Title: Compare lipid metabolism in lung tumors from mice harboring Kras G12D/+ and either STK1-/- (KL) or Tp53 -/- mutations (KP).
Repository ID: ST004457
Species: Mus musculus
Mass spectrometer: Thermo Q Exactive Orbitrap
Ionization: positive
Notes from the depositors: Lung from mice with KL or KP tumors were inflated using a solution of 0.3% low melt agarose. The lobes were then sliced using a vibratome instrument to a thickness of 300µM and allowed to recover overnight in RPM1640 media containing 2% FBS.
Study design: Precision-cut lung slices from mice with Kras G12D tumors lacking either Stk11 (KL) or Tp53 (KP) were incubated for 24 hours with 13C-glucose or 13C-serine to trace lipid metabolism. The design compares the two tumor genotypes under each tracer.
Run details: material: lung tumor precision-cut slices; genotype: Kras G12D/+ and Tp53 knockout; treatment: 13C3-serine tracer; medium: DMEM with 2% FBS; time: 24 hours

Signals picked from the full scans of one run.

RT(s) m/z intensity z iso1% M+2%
640 743.483 5.1e6 1 43 8
640 822.563 7.1e5 - - -
640 794.723 6.1e5 - - -
641 1463.977 7.3e5 1 104 55
642 854.538 5.7e6 1 54 15
642 608.464 4.0e6 1 34 9
642 778.523 2.1e6 - - -
642 850.251 1.1e6 1 66 49
642 689.691 6.1e5 1 40 -
642 838.559 4.7e6 1 51 15
642 905.513 4.4e6 1 52 14
642 845.742 3.3e6 - - -
642 968.770 3.0e6 - - -
642 664.491 2.8e6 1 40 8
643 971.780 3.3e6 1 63 -
643 821.532 3.0e6 1 49 19
643 785.511 2.6e6 1 52 -
643 874.786 2.5e6 - - -
643 942.823 1.5e6 - - -
643 1604.026 1.4e6 1 103 54
643 1441.995 1.2e6 1 91 53
643 766.522 7.4e5 1 39 -
643 1766.058 1.4e6 1 85 71
643 1580.026 5.9e5 - - -
643 771.553 5.4e5 - - -
644 969.773 2.2e6 - - -
644 746.532 2.0e6 1 54 -
644 930.790 1.8e6 - - -
644 750.506 1.8e6 1 50 -
644 878.799 1.3e6 - - -
644 997.796 5.7e5 - - -
644 750.564 4.9e6 1 46 12
644 555.292 1.1e6 - - -
644 876.792 7.4e5 - - -
644 1759.085 6.3e5 1 107 63
645 688.490 1.1e6 1 42 -
645 814.559 8.3e5 1 65 -
645 1581.030 8.2e5 - - -
645 884.806 7.3e5 1 73 -
645 1556.027 6.9e5 1 75 35
